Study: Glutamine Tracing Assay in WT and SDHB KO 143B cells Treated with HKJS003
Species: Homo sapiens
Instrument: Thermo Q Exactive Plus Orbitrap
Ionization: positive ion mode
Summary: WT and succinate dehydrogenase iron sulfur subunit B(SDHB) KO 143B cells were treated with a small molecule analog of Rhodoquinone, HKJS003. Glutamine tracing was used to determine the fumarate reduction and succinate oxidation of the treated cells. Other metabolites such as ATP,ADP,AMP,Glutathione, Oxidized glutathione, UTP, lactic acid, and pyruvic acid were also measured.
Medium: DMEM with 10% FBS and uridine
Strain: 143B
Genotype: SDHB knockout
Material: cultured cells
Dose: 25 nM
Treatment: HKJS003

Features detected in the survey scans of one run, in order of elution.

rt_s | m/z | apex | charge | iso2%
184 | 139.053 | 6.1e4 | - | -
184 | 186.149 | 2.8e4 | - | -
184 | 87.056 | 2.4e4 | - | -
185 | 79.022 | 1.6e5 | - | -
185 | 263.082 | 6.2e4 | - | -
185 | 509.185 | 4.3e4 | - | -
185 | 135.103 | 2.8e4 | - | -
185 | 685.204 | 2.7e4 | - | -
185 | 429.279 | 2.5e4 | - | -
187 | 304.300 | 2.6e5 | 1 | -
187 | 298.079 | 3.1e4 | - | -
188 | 284.331 | 1.2e5 | 1 | -
188 | 244.264 | 8.9e4 | - | -
188 | 130.154 | 5.3e4 | - | -
188 | 265.129 | 3.1e4 | - | -
188 | 142.098 | 2.4e4 | - | -
190 | 137.059 | 5.2e4 | - | -
190 | 188.111 | 2.6e4 | - | -
191 | 130.155 | 5.0e4 | - | -
191 | 215.158 | 4.3e4 | - | -
191 | 83.086 | 3.7e4 | - | -
191 | 130.166 | 2.7e4 | - | -
193 | 279.091 | 5.4e5 | 1 | -
193 | 92.037 | 2.3e5 | - | -
193 | 218.081 | 1.5e5 | - | -
193 | 576.466 | 3.6e4 | - | -
193 | 255.196 | 3.3e4 | - | -
193 | 105.111 | 2.8e4 | - | -
193 | 156.113 | 2.3e4 | - | -
194 | 146.060 | 2.4e5 | - | -
194 | 91.055 | 2.1e5 | - | -
194 | 340.394 | 3.7e4 | - | -
194 | 163.112 | 3.2e4 | - | -
194 | 80.021 | 2.8e4 | - | -
196 | 144.066 | 1.1e5 | - | -
196 | 192.069 | 9.6e4 | - | -
196 | 476.307 | 4.5e4 | - | -
196 | 178.036 | 2.8e4 | - | -
196 | 214.253 | 2.4e4 | - | -
197 | 120.048 | 7.1e4 | - | -
197 | 89.071 | 5.2e4 | - | -
197 | 215.139 | 3.4e4 | - | -
197 | 213.149 | 3.0e4 | - | -
197 | 163.076 | 2.7e4 | - | -
197 | 198.113 | 2.6e4 | - | -
198 | 100.113 | 3.8e5 | - | -
198 | 124.053 | 1.1e5 | - | -
198 | 178.115 | 8.0e4 | - | -
198 | 126.128 | 2.9e4 | - | -
200 | 355.063 | 1.4e5 | - | -
200 | 483.409 | 3.9e4 | - | -
200 | 221.074 | 3.7e4 | - | -
200 | 114.055 | 3.4e4 | - | -
200 | 160.097 | 3.4e4 | - | -
200 | 204.087 | 3.2e4 | - | -
200 | 538.389 | 2.9e4 | - | -
201 | 235.119 | 1.1e5 | - | -
201 | 119.061 | 6.2e4 | - | -
201 | 164.082 | 6.1e4 | - | -
201 | 150.059 | 5.2e4 | - | -
201 | 399.027 | 5.0e4 | - | -
201 | 326.208 | 4.8e4 | - | -
201 | 167.107 | 4.0e4 | - | -
201 | 74.099 | 3.7e4 | - | -
201 | 425.138 | 3.3e4 | - | -
201 | 236.073 | 3.1e4 | - | -
201 | 106.087 | 3.0e4 | - | -
201 | 363.311 | 2.5e4 | - | -
201 | 185.165 | 2.5e4 | - | -
201 | 571.461 | 2.5e4 | - | -
203 | 81.045 | 3.0e5 | - | -
203 | 97.040 | 1.8e5 | - | -
203 | 237.135 | 1.2e5 | - | -
203 | 105.045 | 1.0e5 | - | -
203 | 180.130 | 8.3e4 | - | -
203 | 170.118 | 5.1e4 | - | -
203 | 203.139 | 4.2e4 | - | -
203 | 84.064 | 3.5e4 | - | -
203 | 561.475 | 3.4e4 | - | -
203 | 144.102 | 3.3e4 | - | -
203 | 115.070 | 3.2e4 | - | -
203 | 102.038 | 2.7e4 | - | -
204 | 168.090 | 2.0e5 | - | -
204 | 119.049 | 7.4e4 | - | -
204 | 520.333 | 3.6e4 | - | -
204 | 146.154 | 3.6e4 | - | -
204 | 199.054 | 3.1e4 | - | -
204 | 185.129 | 2.3e4 | - | -
204 | 102.055 | 2.3e4 | - | -
206 | 91.055 | 2.5e5 | - | -
206 | 170.093 | 2.0e5 | - | -
206 | 139.098 | 1.9e5 | - | -
206 | 196.133 | 7.5e4 | - | -
206 | 118.091 | 5.2e4 | - | -
206 | 131.016 | 4.0e4 | - | -
206 | 277.118 | 3.7e4 | - | -
206 | 201.160 | 3.2e4 | - | -
207 | 178.116 | 8.3e4 | - | -
207 | 167.086 | 7.9e4 | - | -
207 | 494.082 | 5.2e4 | - | -
207 | 85.011 | 4.7e4 | - | -
207 | 282.120 | 3.9e4 | - | -
207 | 177.139 | 3.1e4 | - | -
207 | 502.374 | 2.7e4 | - | -
207 | 166.123 | 2.6e4 | - | -
209 | 179.120 | 6.4e4 | - | -
209 | 105.111 | 4.7e4 | - | -
209 | 191.129 | 4.0e4 | - | -
209 | 195.138 | 3.8e4 | - | -
209 | 150.039 | 3.3e4 | - | -
209 | 159.100 | 2.9e4 | - | -
209 | 250.094 | 2.8e4 | - | -
209 | 153.066 | 2.8e4 | - | -
209 | 168.138 | 2.6e4 | - | -
209 | 205.086 | 2.6e4 | - | -
209 | 223.108 | 2.3e4 | - | -
210 | 139.050 | 1.4e5 | - | -
210 | 168.102 | 3.6e4 | - | -
210 | 120.066 | 3.5e4 | - | -
210 | 236.165 | 2.7e4 | - | -
210 | 101.060 | 2.5e4 | - | -
212 | 478.108 | 1.9e5 | 1 | -
212 | 176.038 | 1.6e5 | - | -
212 | 188.092 | 6.6e4 | - | -
212 | 209.154 | 3.7e4 | - | -
212 | 84.045 | 3.6e4 | - | -
212 | 152.017 | 3.5e4 | - | -
212 | 123.049 | 3.2e4 | - | -
212 | 94.046 | 2.8e4 | - | -
212 | 245.150 | 2.6e4 | - | -
212 | 149.082 | 2.4e4 | - | -
212 | 124.112 | 2.3e4 | - | -
213 | 512.416 | 3.8e4 | - | -
213 | 523.601 | 3.6e4 | - | -
215 | 178.129 | 9.1e4 | - | -
215 | 160.043 | 7.2e4 | - | -
215 | 178.133 | 3.7e4 | - | -
215 | 222.149 | 2.6e4 | - | -
216 | 500.090 | 4.0e4 | - | -
216 | 206.154 | 3.2e4 | - | -
217 | 130.164 | 4.5e4 | - | -
217 | 141.066 | 3.1e4 | - | -
217 | 412.189 | 2.9e4 | - | -
217 | 459.125 | 2.9e4 | - | -
217 | 187.108 | 2.6e4 | - | -
219 | 193.109 | 3.9e4 | - | -
219 | 297.091 | 3.8e4 | - | -
219 | 546.400 | 3.1e4 | - | -
219 | 148.994 | 2.9e4 | - | -
219 | 153.091 | 2.8e4 | - | -
219 | 127.073 | 2.4e4 | - | -
220 | 659.513 | 2.5e4 | - | -
222 | 139.050 | 5.3e5 | 1 | -
222 | 93.045 | 4.1e4 | - | -
222 | 473.305 | 2.8e4 | - | -
222 | 91.095 | 2.3e4 | - | -
223 | 134.060 | 3.4e5 | - | -
223 | 252.109 | 1.2e5 | - | -
223 | 188.111 | 3.8e4 | - | -
223 | 153.077 | 3.4e4 | - | -
223 | 168.123 | 2.3e4 | - | -
225 | 105.045 | 9.4e4 | - | -
225 | 120.056 | 7.0e4 | - | -
225 | 122.085 | 4.0e4 | - | -
225 | 107.071 | 2.5e4 | - | -
226 | 680.481 | 3.3e4 | - | -
226 | 234.185 | 3.0e4 | - | -
226 | 133.099 | 2.3e4 | - | -
228 | 91.055 | 1.6e5 | - | -
228 | 244.154 | 1.2e5 | - | -
228 | 141.139 | 4.0e4 | - | -
228 | 74.095 | 3.6e4 | - | -
228 | 228.269 | 3.6e4 | - | -
228 | 185.128 | 3.4e4 | - | -
228 | 82.066 | 3.0e4 | - | -
228 | 181.122 | 2.9e4 | - | -
228 | 306.300 | 2.3e4 | - | -
228 | 251.185 | 2.3e4 | - | -
228 | 319.055 | 2.3e4 | - | -
229 | 265.108 | 6.0e4 | - | -
229 | 130.154 | 4.2e4 | - | -
231 | 196.078 | 2.8e5 | - | -
231 | 195.081 | 7.9e4 | - | -
231 | 193.097 | 6.3e4 | - | -
231 | 174.149 | 6.0e4 | - | -
231 | 109.076 | 5.1e4 | - | -
231 | 106.066 | 4.7e4 | - | -
231 | 233.150 | 4.5e4 | - | -
231 | 163.075 | 3.3e4 | - | -
231 | 105.063 | 3.1e4 | - | -
231 | 171.109 | 2.6e4 | - | -
231 | 564.359 | 2.6e4 | - | -
231 | 314.269 | 2.5e4 | - | -
232 | 124.076 | 2.9e5 | - | -
232 | 171.078 | 1.9e5 | - | -
232 | 347.141 | 7.9e4 | - | -
232 | 371.163 | 6.2e4 | - | -
232 | 319.284 | 4.7e4 | - | -
232 | 556.442 | 4.1e4 | - | -
232 | 103.087 | 4.1e4 | - | -
232 | 759.222 | 3.8e4 | - | -
232 | 212.033 | 3.6e4 | - | -
232 | 133.080 | 3.4e4 | - | -
232 | 154.123 | 3.3e4 | - | -
233 | 274.055 | 1.3e5 | - | -
233 | 230.248 | 9.8e4 | - | -
233 | 105.045 | 8.6e4 | - | -
233 | 273.059 | 3.8e4 | - | -
233 | 406.263 | 3.8e4 | - | -
233 | 571.461 | 3.4e4 | - | -
233 | 158.081 | 3.4e4 | - | -
233 | 142.098 | 3.1e4 | - | -
233 | 149.060 | 3.0e4 | - | -
233 | 184.133 | 2.9e4 | - | -
233 | 373.121 | 2.8e4 | - | -
233 | 615.488 | 2.8e4 | - | -
233 | 502.374 | 2.7e4 | - | -
233 | 343.131 | 2.7e4 | - | -
233 | 459.326 | 2.6e4 | - | -
233 | 476.324 | 2.5e4 | - | -
233 | 102.055 | 2.3e4 | - | -
235 | 72.081 | 2.4e5 | - | -
235 | 170.087 | 2.4e5 | - | -
235 | 144.928 | 1.2e5 | - | -
235 | 113.071 | 9.1e4 | - | -
235 | 170.153 | 4.8e4 | - | -
235 | 301.156 | 3.1e4 | - | -
236 | 122.060 | 4.6e4 | - | -
236 | 170.101 | 4.2e4 | - | -
236 | 178.131 | 4.1e4 | - | -
236 | 708.511 | 3.6e4 | - | -
236 | 164.107 | 3.6e4 | - | -
236 | 87.056 | 3.2e4 | - | -
236 | 223.169 | 3.1e4 | - | -
236 | 256.175 | 3.1e4 | - | -
236 | 154.061 | 2.7e4 | - | -
236 | 768.588 | 2.7e4 | - | -
236 | 160.097 | 2.4e4 | - | -
238 | 229.155 | 1.1e5 | - | -
238 | 560.471 | 7.5e4 | - | -
238 | 234.171 | 4.0e4 | - | -
238 | 680.480 | 3.3e4 | - | -
238 | 159.100 | 3.0e4 | - | -
238 | 719.578 | 3.0e4 | - | -
238 | 72.045 | 2.6e4 | - | -
238 | 393.298 | 2.5e4 | - | -
239 | 91.055 | 1.2e5 | - | -
239 | 357.147 | 8.3e4 | - | -
239 | 246.152 | 4.3e4 | - | -
239 | 398.174 | 4.2e4 | - | -
239 | 283.104 | 4.0e4 | - | -
239 | 241.180 | 3.8e4 | - | -
239 | 181.122 | 2.7e4 | - | -
239 | 198.186 | 2.7e4 | - | -
241 | 144.982 | 4.1e5 | - | -
241 | 139.087 | 6.8e4 | - | -
241 | 125.082 | 5.4e4 | - | -
241 | 533.443 | 4.0e4 | - | -
241 | 508.343 | 3.7e4 | - | -
241 | 165.102 | 2.6e4 | - | -
241 | 170.129 | 2.6e4 | - | -
242 | 150.113 | 2.7e5 | - | -
242 | 162.055 | 1.2e5 | - | -
242 | 151.062 | 9.1e4 | - | -
242 | 206.118 | 5.6e4 | - | -
242 | 232.168 | 4.1e4 | - | -
242 | 105.074 | 3.1e4 | - | -
242 | 94.046 | 2.3e4 | - | -
244 | 105.045 | 1.1e5 | - | -
244 | 240.102 | 4.3e4 | - | -
244 | 178.036 | 3.3e4 | - | -
244 | 319.055 | 2.6e4 | - | -
245 | 130.154 | 4.8e4 | - | -
247 | 236.168 | 1.6e5 | - | -
247 | 156.999 | 1.1e5 | - | -
247 | 130.164 | 5.4e4 | - | -
247 | 85.029 | 5.3e4 | - | -
247 | 233.151 | 4.1e4 | - | -
247 | 169.061 | 3.3e4 | - | -
247 | 188.111 | 2.7e4 | - | -
248 | 146.980 | 3.0e5 | - | -
248 | 269.161 | 8.8e4 | - | -
248 | 113.035 | 6.5e4 | - | -
248 | 117.066 | 3.1e4 | - | -
248 | 173.081 | 2.9e4 | - | -
248 | 120.066 | 2.8e4 | - | -
248 | 251.185 | 2.7e4 | - | -
248 | 158.165 | 2.6e4 | - | -
250 | 140.068 | 4.1e4 | - | -
250 | 351.330 | 3.2e4 | - | -
250 | 255.195 | 2.4e4 | - | -
251 | 172.043 | 5.4e4 | - | -
251 | 78.956 | 3.8e4 | - | -
251 | 74.099 | 3.7e4 | - | -
251 | 232.170 | 3.6e4 | - | -
252 | 99.092 | 6.5e4 | - | -
252 | 385.178 | 3.4e4 | - | -
252 | 180.138 | 2.3e4 | - | -
252 | 269.247 | 2.3e4 | - | -
254 | 128.954 | 3.2e5 | - | -
254 | 158.986 | 4.1e4 | - | -
254 | 166.123 | 2.4e4 | - | -
255 | 269.101 | 3.7e5 | - | -
255 | 137.046 | 1.1e5 | - | -
255 | 272.099 | 5.1e4 | - | -
255 | 74.099 | 3.7e4 | - | -
255 | 139.988 | 3.2e4 | - | -
255 | 473.305 | 2.8e4 | - | -
257 | 167.154 | 1.3e5 | - | -
257 | 251.077 | 9.8e4 | - | -
257 | 106.087 | 3.7e4 | - | -
257 | 527.435 | 3.5e4 | - | -
258 | 272.092 | 1.8e5 | - | -
258 | 372.243 | 1.1e5 | 1 | -
258 | 197.129 | 7.5e4 | - | -
258 | 118.082 | 4.6e4 | - | -
258 | 203.103 | 3.8e4 | - | -
258 | 479.192 | 3.4e4 | - | -
258 | 222.149 | 3.1e4 | - | -
258 | 300.290 | 2.4e4 | - | -
258 | 326.378 | 2.4e4 | - | -
260 | 271.095 | 5.0e5 | - | -
260 | 489.213 | 4.4e4 | - | -
260 | 266.080 | 4.4e4 | - | -
260 | 273.059 | 4.1e4 | - | -
260 | 184.073 | 2.6e4 | - | -
260 | 152.082 | 2.5e4 | - | -
261 | 244.098 | 3.4e5 | 1 | -
261 | 88.022 | 2.1e5 | - | -
261 | 267.173 | 1.4e5 | - | -
261 | 219.134 | 6.6e4 | - | -
261 | 257.113 | 6.1e4 | - | -
261 | 143.118 | 2.7e4 | - | -
261 | 147.055 | 2.6e4 | - | -
261 | 148.043 | 2.5e4 | - | -
261 | 126.103 | 2.4e4 | - | -
263 | 105.045 | 8.6e4 | - | -
263 | 289.274 | 4.3e4 | - | -
263 | 305.124 | 4.0e4 | - | -
263 | 520.333 | 3.7e4 | - | -
263 | 349.059 | 3.7e4 | - | -
263 | 177.113 | 3.3e4 | - | -
263 | 165.102 | 2.8e4 | - | -
263 | 231.080 | 2.6e4 | - | -
264 | 134.027 | 3.6e5 | - | -
264 | 140.038 | 4.5e4 | - | -
264 | 119.086 | 4.2e4 | - | -
264 | 108.081 | 3.2e4 | - | -
264 | 260.160 | 3.1e4 | - | -
264 | 163.123 | 3.0e4 | - | -
266 | 260.072 | 1.4e5 | - | -
266 | 140.070 | 8.6e4 | - | -
266 | 258.108 | 5.3e4 | - | -
266 | 395.356 | 4.3e4 | - | -
266 | 223.169 | 3.1e4 | - | -
266 | 82.066 | 2.8e4 | - | -
267 | 112.051 | 1.5e5 | - | -
267 | 220.095 | 1.1e5 | - | -
267 | 98.023 | 9.0e4 | - | -
267 | 132.066 | 6.3e4 | - | -
267 | 113.048 | 5.4e4 | - | -
267 | 100.051 | 5.0e4 | - | -
267 | 213.123 | 4.2e4 | - | -
267 | 145.097 | 4.1e4 | - | -
267 | 463.208 | 3.9e4 | - | -
267 | 89.060 | 3.5e4 | - | -
267 | 286.064 | 3.1e4 | - | -
268 | 220.127 | 4.4e5 | - | -
268 | 100.076 | 2.0e5 | - | -
268 | 220.143 | 1.1e5 | - | -
268 | 220.075 | 6.9e4 | - | -
268 | 156.102 | 6.3e4 | - | -
268 | 176.038 | 5.9e4 | - | -
268 | 243.097 | 4.8e4 | - | -
268 | 72.045 | 4.6e4 | - | -
268 | 663.454 | 4.2e4 | - | -
268 | 123.081 | 3.6e4 | - | -
268 | 185.165 | 2.5e4 | - | -
270 | 220.139 | 1.2e5 | - | -
270 | 143.154 | 9.8e4 | - | -
270 | 116.034 | 8.9e4 | - | -
270 | 453.188 | 8.0e4 | - | -
270 | 134.064 | 6.7e4 | - | -
270 | 220.163 | 5.7e4 | - | -
270 | 83.086 | 5.1e4 | - | -
270 | 265.176 | 4.8e4 | - | -
270 | 152.107 | 4.0e4 | - | -
270 | 159.100 | 4.0e4 | - | -
270 | 634.453 | 3.9e4 | - | -
270 | 161.096 | 3.4e4 | - | -
270 | 198.113 | 2.4e4 | - | -
271 | 469.196 | 1.6e5 | - | -
271 | 369.149 | 9.3e4 | - | -
271 | 346.073 | 9.0e4 | - | -
271 | 420.332 | 6.1e4 | - | -
271 | 283.114 | 5.1e4 | - | -
271 | 446.218 | 4.6e4 | - | -
271 | 468.200 | 4.4e4 | - | -
271 | 304.074 | 4.1e4 | - | -
271 | 368.153 | 3.5e4 | - | -
